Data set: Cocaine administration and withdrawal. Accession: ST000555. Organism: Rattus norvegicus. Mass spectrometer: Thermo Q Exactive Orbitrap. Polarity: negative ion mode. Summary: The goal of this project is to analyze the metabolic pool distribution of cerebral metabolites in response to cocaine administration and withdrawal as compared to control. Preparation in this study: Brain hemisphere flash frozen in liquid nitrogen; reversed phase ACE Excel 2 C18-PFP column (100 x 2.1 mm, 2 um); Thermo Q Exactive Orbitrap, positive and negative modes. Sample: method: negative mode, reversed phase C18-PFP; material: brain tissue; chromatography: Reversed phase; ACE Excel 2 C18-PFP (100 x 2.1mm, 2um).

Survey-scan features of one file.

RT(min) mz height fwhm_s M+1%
0.82 321.2 1.1e4 2 -
0.82 181.1 1.1e4 2 -
0.82 201.1 1.0e4 2 -
0.82 113.0 9.6e3 17 -
0.83 292.2 1.7e4 2 22
0.83 194.1 1.0e4 4 -
0.83 700.2 7.2e3 2 -
0.83 646.9 1.1e4 3 -
0.83 325.2 6.6e3 3 17
0.84 236.0 1.7e4 2 -
0.84 206.1 1.6e4 2 22
0.84 266.0 1.3e4 2 -
0.84 647.1 7.2e3 4 -
0.84 288.1 6.4e3 3 -
0.84 125.0 6.2e3 2 -
0.85 970.2 1.4e4 2 48
0.86 359.1 2.3e4 2 -
0.86 276.1 1.5e4 2 -
0.86 604.9 1.4e4 2 -
0.86 839.1 1.1e4 4 -
0.86 768.1 7.4e3 3 44
0.86 820.2 7.4e3 2 40
0.86 781.9 7.2e3 2 -
0.86 545.3 7.0e3 2 -
0.86 764.3 5.9e3 7 -
0.86 710.9 2.0e4 2 -
0.87 455.9 1.0e4 2 33
0.88 235.1 2.1e4 2 -
0.88 387.1 1.3e4 2 29
0.88 262.1 9.7e3 2 -
0.88 838.2 8.3e3 2 -
0.88 248.2 6.4e3 2 -
0.88 245.1 6.0e3 3 -
0.88 142.0 5.8e3 2 -
0.88 765.1 5.8e3 2 -
0.88 172.1 1.9e4 3 -
0.88 797.9 1.1e4 2 31
0.88 567.1 7.3e3 2 20
0.89 318.1 1.2e4 2 22
0.89 233.0 8.6e3 2 -
0.89 519.3 5.8e3 2 37
0.90 461.1 9.0e3 3 23
0.90 513.2 6.9e3 3 25
0.91 831.2 7.6e3 2 36
0.92 710.9 1.7e4 3 32
0.92 587.0 8.2e3 4 39
0.92 230.2 6.1e3 3 -
0.92 763.2 1.9e4 7 -
0.92 222.0 7.8e3 2 -
0.92 199.1 7.2e3 6 -
0.92 647.1 6.4e3 2 -
0.92 861.4 6.0e3 3 -
0.92 346.2 6.0e3 2 -
0.93 862.2 3.7e4 2 36
0.94 867.1 2.3e4 2 30
0.94 190.0 1.6e4 2 17
0.94 265.2 9.6e3 2 17
0.94 393.2 6.3e3 4 43
0.95 201.1 3.8e4 3 11
0.95 357.1 1.7e4 2 -
0.95 949.2 8.9e3 2 54
0.95 166.1 5.7e3 2 -
0.96 480.1 1.1e4 2 22
0.96 205.0 9.4e3 3 -
0.96 160.0 8.7e3 3 -
0.96 288.1 8.5e3 2 19
0.96 200.2 6.0e3 3 -
0.96 589.1 2.2e4 2 23
0.96 611.0 1.2e4 3 -
0.96 971.2 1.1e4 2 41
0.96 187.1 1.1e4 3 13
0.96 542.3 9.8e3 2 40
0.96 502.0 6.1e3 1 -
0.97 366.2 3.8e4 2 20
0.97 372.1 1.9e4 2 22
0.97 245.2 1.5e4 2 20
0.97 226.1 9.9e3 2 -
0.98 193.1 1.6e4 3 14
0.98 487.0 6.4e3 3 21
0.99 255.1 3.0e4 3 16
0.99 413.2 1.3e4 6 -
0.99 342.2 7.3e3 2 25
1.00 363.0 3.8e4 2 19
1.00 872.8 1.2e4 4 47
1.01 767.0 9.8e3 5 29
1.01 249.1 6.5e3 2 -
1.01 147.0 6.1e3 2 -
1.02 925.2 2.5e4 10 37
1.03 196.1 2.1e4 2 -
1.03 259.2 1.5e4 2 21
1.03 230.2 1.3e4 2 26
1.03 262.2 7.2e3 2 24
1.03 377.1 3.0e4 3 26
1.03 302.9 2.2e4 2 21
1.03 791.4 2.0e4 3 -
1.03 631.1 1.1e4 2 25
1.03 918.1 7.7e3 3 -
1.03 447.1 7.4e3 2 -
1.03 215.1 6.5e3 5 -
1.04 121.0 2.9e4 4 -
1.04 245.1 2.3e4 2 16
1.04 271.1 1.4e4 3 -
1.04 299.9 1.1e4 3 22
1.04 154.1 9.2e3 4 -
1.04 628.1 8.2e3 2 30
1.05 975.9 3.4e4 3 35
1.05 253.1 3.1e4 3 -
1.05 402.1 1.9e4 2 19
1.05 394.1 1.7e4 2 27
1.05 347.1 7.3e3 2 21
1.05 873.0 7.1e3 5 34
1.06 145.0 1.5e4 2 -
1.06 217.0 1.3e4 2 20
1.06 533.2 6.2e3 4 33
1.07 242.1 1.5e4 2 -
1.07 254.1 2.0e4 2 -
1.08 165.0 2.4e4 9 19
1.08 362.1 1.1e4 2 18
1.10 413.2 1.4e4 2 -
1.10 665.1 8.9e3 3 -
1.11 299.1 3.6e4 2 16
1.13 577.3 1.6e4 4 28
1.13 632.1 7.6e3 2 37
1.13 286.1 6.5e3 2 -
1.14 276.1 1.8e4 5 -
1.14 355.1 1.4e4 2 21
1.14 553.1 5.8e3 3 37
1.15 542.2 7.7e3 3 34
1.15 233.0 9.1e3 2 16
1.15 237.1 6.8e3 2 -
1.17 361.1 1.2e4 2 24
1.18 494.2 3.6e4 2 30
1.18 359.1 1.0e4 3 34
1.18 929.2 7.7e3 3 66
1.19 216.1 9.2e3 3 -
1.20 180.0 1.6e4 3 -
1.20 358.1 1.4e4 2 -
1.22 544.3 6.8e3 5 37
1.23 235.0 1.6e4 4 -
1.24 191.1 1.6e4 4 24
1.24 236.1 1.4e4 3 -
1.24 277.1 8.5e3 4 -
1.24 447.1 8.2e3 3 32
1.25 206.1 2.1e4 3 -
1.26 466.0 1.8e4 2 29
1.26 485.0 5.8e3 2 25
1.27 461.3 1.5e4 2 29
1.28 243.1 1.6e4 4 -
1.28 396.2 7.3e3 3 -
1.28 230.1 6.3e3 3 -
1.29 335.1 1.1e4 2 -
1.31 575.2 2.2e4 4 32
1.31 337.1 7.1e3 2 16
1.31 215.1 6.0e3 2 -
1.31 398.2 2.0e4 2 20
1.31 499.3 1.0e4 2 32
1.31 588.3 1.0e4 2 21
1.31 137.1 7.3e3 2 -
1.31 367.1 6.3e3 2 -
1.32 582.3 1.1e4 2 34
1.32 656.9 9.6e3 3 -
1.32 273.1 9.1e3 2 -
1.33 656.3 3.6e4 2 -
1.33 760.5 1.2e4 3 25
1.33 370.2 1.1e4 2 -
1.33 433.2 6.8e3 3 -
1.34 329.1 3.8e4 1 15
1.34 344.2 3.7e4 1 17
1.34 515.0 1.4e4 2 -
1.35 841.2 2.2e4 2 -
1.35 224.2 1.1e4 2 -
1.35 148.1 6.2e3 2 -
1.35 188.1 1.9e4 3 18
1.35 116.1 1.1e4 2 -
1.35 362.2 1.1e4 2 30
1.35 581.2 1.0e4 3 -
1.35 503.0 1.0e4 2 47
1.35 788.2 6.9e3 3 -
1.36 401.2 2.6e4 2 29
1.36 922.2 1.5e4 2 26
1.36 860.1 6.0e3 1 21
1.37 274.1 2.1e4 2 -
1.38 260.2 5.8e3 3 -
1.38 377.1 3.3e4 2 41
1.38 194.1 3.3e4 2 22
1.39 155.1 2.0e4 2 -
1.39 296.0 8.2e3 1 -
1.39 473.3 7.0e3 2 -
1.39 281.2 6.8e3 3 30
1.39 200.1 5.8e3 3 -
1.39 472.3 5.7e3 2 -
1.40 386.2 3.8e4 2 26
1.40 341.1 1.4e4 2 37
1.40 482.0 1.0e4 2 22
1.40 264.0 1.0e4 2 12
1.40 370.2 9.6e3 1 -
1.40 495.2 8.5e3 2 -
1.40 269.2 7.3e3 2 -
1.40 306.1 7.0e3 2 -
1.40 190.0 6.8e3 2 -
